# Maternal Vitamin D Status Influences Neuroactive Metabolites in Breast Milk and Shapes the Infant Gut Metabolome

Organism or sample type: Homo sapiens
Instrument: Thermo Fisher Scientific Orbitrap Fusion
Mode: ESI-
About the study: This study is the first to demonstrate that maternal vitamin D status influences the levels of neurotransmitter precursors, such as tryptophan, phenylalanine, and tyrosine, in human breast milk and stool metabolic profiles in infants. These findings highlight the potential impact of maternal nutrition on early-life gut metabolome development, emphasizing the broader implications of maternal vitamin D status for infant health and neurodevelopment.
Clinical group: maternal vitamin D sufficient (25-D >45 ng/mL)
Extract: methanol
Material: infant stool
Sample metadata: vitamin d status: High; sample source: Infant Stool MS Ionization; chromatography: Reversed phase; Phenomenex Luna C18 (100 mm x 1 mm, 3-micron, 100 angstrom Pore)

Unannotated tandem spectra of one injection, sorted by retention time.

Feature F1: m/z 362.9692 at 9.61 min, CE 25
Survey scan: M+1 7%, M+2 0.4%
118.992[5]
168.989[14]
202.050[10]
202.079[100]
202.101[9]
202.115[4]
202.888[2]
318.980[11]

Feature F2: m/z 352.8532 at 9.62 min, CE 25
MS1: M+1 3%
146.939[4]
190.929[2]
201.071[2]
202.050[9]
202.079[100]
202.101[10]
202.107[4]
202.114[3]
202.888[4]
218.869[4]

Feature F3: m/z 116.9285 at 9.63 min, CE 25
71.050[1]
73.029[23]
99.008[2]
99.925[49]
107.855[1]
116.928[100]

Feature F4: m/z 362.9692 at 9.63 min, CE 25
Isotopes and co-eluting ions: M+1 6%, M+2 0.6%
168.989[8]
202.044[5]
202.050[7]
202.079[100]
202.101[9]
202.107[4]
318.980[6]

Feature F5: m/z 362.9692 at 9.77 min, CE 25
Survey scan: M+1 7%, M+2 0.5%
118.992[3]
150.938[2]
168.989[9]
202.038[3]
202.043[2]
202.079[100]
202.101[11]
202.107[5]
202.113[3]
318.980[9]

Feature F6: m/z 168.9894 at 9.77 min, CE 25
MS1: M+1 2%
53.939[4]
57.012[4]
95.035[4]
165.105[5]
168.989[100]

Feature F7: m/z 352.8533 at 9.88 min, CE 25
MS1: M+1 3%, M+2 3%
102.949[4]
146.938[4]
174.879[2]
202.044[5]
202.050[6]
202.079[100]
202.101[11]
202.107[5]
202.119[2]
202.888[4]

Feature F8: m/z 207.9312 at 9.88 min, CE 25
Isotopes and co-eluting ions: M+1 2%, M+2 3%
101.941[4]
145.931[4]
202.079[100]
202.101[9]
202.107[5]
202.888[4]

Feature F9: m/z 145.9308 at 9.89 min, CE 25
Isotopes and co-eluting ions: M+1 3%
51.976[91]
57.082[100]
78.061[86]
119.981[90]

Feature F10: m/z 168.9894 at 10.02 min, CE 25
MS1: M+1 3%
83.107[5]
93.066[5]
111.015[6]
119.873[5]
120.065[5]
168.989[100]

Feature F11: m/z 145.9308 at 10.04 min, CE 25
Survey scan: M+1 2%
59.641[81]
62.650[80]
67.686[80]
70.969[72]
83.050[100]
89.760[66]
90.390[66]
94.696[71]
102.056[80]
103.598[88]

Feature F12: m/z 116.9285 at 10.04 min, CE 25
59.013[2]
71.050[2]
73.029[20]
99.008[2]
99.925[46]
116.928[100]

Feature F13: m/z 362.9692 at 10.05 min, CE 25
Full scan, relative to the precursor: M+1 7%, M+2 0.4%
118.992[4]
168.989[12]
202.050[8]
202.079[100]
202.101[9]
202.114[3]
318.980[10]

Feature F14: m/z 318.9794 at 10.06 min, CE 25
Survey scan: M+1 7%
118.992[12]
150.936[2]
168.989[31]
202.050[10]
202.079[100]
202.101[10]
202.114[3]
202.888[2]
318.980[23]

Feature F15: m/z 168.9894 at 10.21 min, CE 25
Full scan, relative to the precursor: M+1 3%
79.076[4]
95.970[4]
97.050[5]
103.994[5]
168.989[100]

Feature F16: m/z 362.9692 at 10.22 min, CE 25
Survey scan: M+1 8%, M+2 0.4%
118.992[4]
168.989[11]
202.079[100]
202.101[11]
202.107[5]
202.888[2]
318.980[13]

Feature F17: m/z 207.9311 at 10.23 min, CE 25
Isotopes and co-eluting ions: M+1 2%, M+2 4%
101.941[7]
117.936[3]
145.930[5]
201.072[2]
202.040[3]
202.043[4]
202.050[8]
202.079[100]
202.101[10]
202.108[4]

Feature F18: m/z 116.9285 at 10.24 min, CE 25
59.013[1]
63.023[1]
65.993[1]
71.050[2]
73.029[20]
78.047[1]
86.897[1]
99.008[1]
99.925[46]
116.928[100]

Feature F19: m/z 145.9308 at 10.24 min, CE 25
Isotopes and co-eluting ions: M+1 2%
58.959[79]
82.221[77]
94.941[74]
98.608[75]
102.949[100]
124.454[72]
129.181[70]
136.430[78]

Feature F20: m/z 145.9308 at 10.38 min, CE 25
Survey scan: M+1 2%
83.050[49]
97.068[55]
101.060[100]
109.945[43]

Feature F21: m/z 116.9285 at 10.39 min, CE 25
70.968[1]
71.050[1]
73.029[20]
96.914[1]
99.009[2]
99.925[51]
110.099[1]
116.928[100]

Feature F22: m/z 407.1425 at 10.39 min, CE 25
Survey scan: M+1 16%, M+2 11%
64.952[3]
150.938[2]
162.023[5]
202.043[7]
202.079[100]
202.101[10]
202.107[5]
202.889[4]

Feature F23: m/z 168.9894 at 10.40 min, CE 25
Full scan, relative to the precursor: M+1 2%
52.693[4]
55.777[4]
65.867[4]
69.835[4]
79.756[4]
80.008[4]
114.432[4]
126.555[4]
142.811[4]
168.989[100]

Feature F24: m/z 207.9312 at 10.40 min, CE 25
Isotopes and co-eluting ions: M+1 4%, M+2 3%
101.941[6]
117.936[3]
145.930[4]
202.079[100]
202.101[11]
202.107[5]
202.887[5]

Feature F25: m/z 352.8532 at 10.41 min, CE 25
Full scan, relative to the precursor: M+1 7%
146.938[4]
174.878[3]
202.038[3]
202.043[3]
202.050[6]
202.079[100]
202.101[9]
202.108[4]
202.113[3]
202.888[4]

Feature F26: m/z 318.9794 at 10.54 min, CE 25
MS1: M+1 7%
118.992[15]
168.989[34]
202.079[100]
202.101[10]
202.107[5]
202.115[3]
202.887[2]
318.980[27]

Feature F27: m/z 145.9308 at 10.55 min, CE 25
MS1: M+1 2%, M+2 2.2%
63.061[71]
83.050[74]
101.061[100]

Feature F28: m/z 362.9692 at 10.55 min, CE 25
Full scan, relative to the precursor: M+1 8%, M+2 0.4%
118.992[3]
168.989[10]
202.050[9]
202.079[100]
202.101[10]
202.114[4]
202.888[3]
318.980[7]

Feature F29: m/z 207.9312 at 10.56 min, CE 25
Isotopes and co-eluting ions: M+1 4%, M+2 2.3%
101.941[4]
117.936[3]
145.931[3]
202.079[100]
202.101[9]
202.107[5]
202.887[2]

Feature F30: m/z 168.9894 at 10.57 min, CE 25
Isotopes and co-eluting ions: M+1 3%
78.901[4]
127.908[5]
150.936[9]
150.942[7]
168.989[100]
